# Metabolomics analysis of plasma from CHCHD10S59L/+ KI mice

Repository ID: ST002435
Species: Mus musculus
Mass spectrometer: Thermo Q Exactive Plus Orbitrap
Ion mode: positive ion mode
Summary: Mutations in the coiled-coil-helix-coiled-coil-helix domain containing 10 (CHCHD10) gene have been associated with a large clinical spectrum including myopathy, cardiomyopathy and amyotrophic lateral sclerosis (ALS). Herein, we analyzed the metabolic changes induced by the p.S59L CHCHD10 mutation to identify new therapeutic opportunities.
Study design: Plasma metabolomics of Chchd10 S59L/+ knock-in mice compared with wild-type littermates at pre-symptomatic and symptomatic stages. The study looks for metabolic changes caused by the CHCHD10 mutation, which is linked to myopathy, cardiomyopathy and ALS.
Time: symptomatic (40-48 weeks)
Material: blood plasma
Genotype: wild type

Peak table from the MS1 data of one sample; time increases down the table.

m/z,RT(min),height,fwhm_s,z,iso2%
329.244,1.40,5.8e5,2,-,-
576.426,1.40,5.8e5,3,3,-
177.047,1.40,5.0e5,2,-,-
479.349,1.40,4.7e5,2,-,-
357.276,1.40,4.6e5,3,-,-
342.276,1.41,9.8e5,2,-,-
658.512,1.41,6.0e5,3,-,-
600.780,1.41,5.5e5,2,-,-
159.970,1.41,5.1e5,3,-,-
178.123,1.41,4.5e5,5,-,-
174.059,1.41,3.8e5,2,-,-
385.271,1.41,3.4e5,3,-,-
103.055,1.41,8.0e5,6,-,-
110.097,1.41,7.9e5,6,-,-
370.281,1.41,4.2e5,2,-,-
322.202,1.42,1.4e6,6,-,-
128.107,1.42,1.0e6,9,-,-
248.201,1.42,8.7e5,2,-,-
258.186,1.42,7.8e5,3,-,-
250.217,1.42,7.3e5,2,-,-
564.321,1.42,6.0e5,2,-,-
138.092,1.42,5.0e5,7,-,-
117.092,1.42,3.2e5,5,-,-
82.074,1.42,3.1e5,3,-,-
244.155,1.42,1.3e6,7,-,-
184.986,1.42,7.4e5,15,-,-
147.064,1.42,3.7e5,5,-,-
287.165,1.42,2.3e5,3,-,-
141.959,1.43,1.5e6,4,-,-
193.144,1.43,8.5e5,5,-,-
277.181,1.43,8.0e5,5,-,-
137.071,1.43,6.7e5,2,-,-
369.287,1.43,6.2e5,10,-,-
400.153,1.43,2.9e5,2,-,-
184.170,1.43,2.8e5,3,-,-
383.303,1.43,1.6e6,10,-,-
276.197,1.43,1.4e6,4,1,-
259.170,1.43,8.6e5,4,-,-
123.100,1.43,4.2e5,32,-,-
215.140,1.43,2.9e5,2,-,-
196.095,1.43,2.4e5,6,-,-
139.076,1.43,1.8e6,7,-,-
227.176,1.43,1.0e6,6,-,-
223.989,1.43,6.9e5,17,-,-
336.229,1.43,3.9e5,3,-,-
301.142,1.43,2.9e5,5,-,-
485.291,1.44,1.7e6,1,1,-
338.342,1.44,1.4e6,1,-,-
265.253,1.44,9.0e5,1,-,-
502.317,1.44,8.3e5,1,-,-
74.061,1.44,8.0e5,97,-,-
228.196,1.44,7.6e5,3,-,-
185.118,1.44,7.3e5,7,-,-
207.077,1.44,5.6e5,6,-,-
228.233,1.44,5.0e5,2,-,-
362.214,1.44,5.0e5,5,-,-
323.206,1.44,4.8e5,3,-,-
258.098,1.44,4.3e5,4,-,-
401.343,1.44,4.2e5,2,-,-
341.317,1.44,4.0e5,2,-,-
241.192,1.44,3.9e5,6,-,-
147.052,1.44,3.7e5,5,-,-
318.242,1.44,3.7e5,2,-,-
270.171,1.44,3.5e5,2,-,-
186.981,1.44,3.3e5,3,-,-
130.025,1.44,3.2e5,5,-,-
370.356,1.44,3.1e5,2,-,-
201.124,1.44,3.1e5,2,-,-
319.122,1.44,2.9e5,3,-,-
268.155,1.44,2.6e5,5,-,-
518.357,1.44,2.5e5,2,-,-
127.076,1.44,1.4e6,6,-,-
349.190,1.44,6.4e5,5,-,-
217.192,1.44,5.5e5,5,-,-
397.271,1.45,1.7e6,3,1,-
233.186,1.45,1.4e6,4,1,-
151.076,1.45,7.8e5,9,-,-
245.060,1.45,4.2e5,4,-,-
195.123,1.45,4.0e5,8,-,-
229.059,1.45,2.9e5,3,-,-
104.046,1.45,2.7e5,5,-,-
395.256,1.45,2.4e5,3,-,-
168.102,1.45,8.4e5,9,-,-
237.170,1.45,4.0e5,4,-,-
188.071,1.45,2.9e5,3,-,-
155.082,1.45,2.7e5,3,-,-
186.113,1.46,1.4e6,8,-,-
247.108,1.46,5.5e5,7,-,-
69.071,1.46,3.6e5,3,-,-
83.050,1.46,2.9e5,13,-,-
144.982,1.47,5.2e5,13,-,-
169.086,1.47,3.5e5,7,-,-
292.191,1.47,5.9e5,5,-,-
215.085,1.47,3.2e5,9,-,-
299.234,1.47,1.0e6,12,1,-
365.185,1.47,4.1e5,5,-,-
182.962,1.47,2.4e5,2,-,-
206.082,1.48,3.7e5,3,-,-
131.050,1.48,9.1e5,5,-,-
315.192,1.48,7.7e5,8,-,-
310.202,1.48,7.7e5,12,-,-
350.214,1.48,4.9e5,6,-,-
365.242,1.49,1.3e6,8,-,-
194.118,1.49,8.6e5,35,-,-
125.060,1.49,6.6e5,7,-,-
124.087,1.49,5.4e5,46,-,-
322.250,1.49,2.5e5,3,-,-
233.093,1.49,2.4e5,5,-,-
174.113,1.49,1.4e6,8,-,-
253.088,1.49,4.4e5,3,-,-
133.069,1.49,2.6e5,9,-,-
275.165,1.50,3.0e5,5,-,-
774.034,1.50,3.6e5,7,-,-
142.087,1.51,7.0e5,14,-,-
213.095,1.51,6.7e5,10,-,-
201.103,1.51,3.5e5,6,-,-
265.165,1.51,3.2e5,5,-,-
130.066,1.51,2.5e5,6,-,-
384.323,1.51,2.3e5,3,-,-
254.058,1.51,4.5e5,5,-,-
232.155,1.51,3.3e5,10,-,-
468.381,1.51,3.2e5,5,-,-
150.092,1.51,3.0e5,13,-,-
137.060,1.51,2.8e5,8,-,-
297.145,1.51,2.5e5,6,-,-
201.124,1.51,2.3e5,3,-,-
194.081,1.52,6.2e5,3,-,-
142.159,1.52,2.6e5,12,-,-
213.160,1.52,2.5e5,13,-,-
67.055,1.52,9.1e5,2,-,-
158.154,1.52,6.9e5,17,-,-
337.249,1.52,5.2e5,12,-,-
717.525,1.52,3.2e5,5,-,-
243.171,1.53,3.7e5,10,-,-
201.066,1.53,3.3e5,3,-,-
384.306,1.53,3.2e5,9,-,-
347.125,1.53,3.5e5,6,-,-
69.071,1.53,2.7e5,4,-,-
374.209,1.54,3.3e5,7,-,-
217.108,1.54,2.4e5,2,-,-
546.311,1.54,4.7e5,3,1,-
208.097,1.54,4.7e5,5,-,-
325.405,1.54,3.9e5,4,-,-
237.087,1.54,3.7e5,5,-,-
659.483,1.54,3.4e5,5,-,-
775.568,1.54,2.7e5,3,-,-
576.427,1.54,2.5e5,3,-,-
137.133,1.54,2.5e5,3,-,-
209.093,1.54,2.3e5,4,-,-
120.081,1.55,6.2e5,4,-,-
121.029,1.55,4.5e5,4,-,-
688.505,1.55,3.0e5,4,2,-
136.022,1.55,2.6e5,26,-,-
146.981,1.55,2.3e5,10,-,-
204.058,1.55,4.4e5,8,-,-
177.047,1.55,9.6e5,8,-,-
556.443,1.55,3.2e5,6,-,-
154.087,1.55,2.8e5,8,-,-
797.581,1.55,2.6e5,4,-,-
411.187,1.56,3.1e5,3,-,-
278.212,1.56,2.9e5,7,-,-
347.195,1.56,2.4e5,5,-,-
409.190,1.56,1.0e6,3,-,-
67.055,1.56,7.7e5,8,-,-
127.051,1.56,6.7e5,5,-,-
349.177,1.56,3.8e5,9,-,-
179.044,1.56,3.1e5,9,-,-
659.985,1.56,2.3e5,3,-,-
410.267,1.56,2.3e5,11,-,-
295.239,1.57,1.1e6,8,1,-
172.097,1.57,5.4e5,7,-,-
388.134,1.57,4.9e5,8,-,-
319.200,1.57,4.0e5,3,-,-
768.561,1.57,3.1e5,4,-,-
557.414,1.57,3.0e5,2,-,-
111.045,1.57,2.7e5,11,-,-
601.440,1.57,2.5e5,3,-,-
304.192,1.57,2.4e5,10,-,-
230.151,1.57,4.0e5,8,-,-
630.462,1.57,2.7e5,4,-,-
251.103,1.58,5.2e5,5,-,-
195.077,1.58,4.1e5,4,-,-
314.216,1.58,3.3e5,8,-,-
281.196,1.58,2.5e5,5,-,-
97.040,1.58,1.4e6,5,-,-
72.045,1.58,1.3e6,8,-,-
384.287,1.58,8.7e5,6,1,-
351.227,1.58,5.6e5,5,-,-
371.255,1.58,4.6e5,9,-,-
383.255,1.58,4.5e5,11,-,-
374.302,1.58,3.8e5,6,-,-
372.287,1.59,1.2e6,12,-,-
301.177,1.59,1.2e6,6,-,-
301.213,1.59,1.2e6,7,1,-
260.150,1.59,4.5e5,5,-,-
155.126,1.59,2.3e5,14,-,-
261.124,1.59,7.8e5,7,-,-
202.108,1.60,1.1e6,5,-,-
326.217,1.60,7.0e5,8,-,-
185.100,1.60,3.7e5,7,-,-
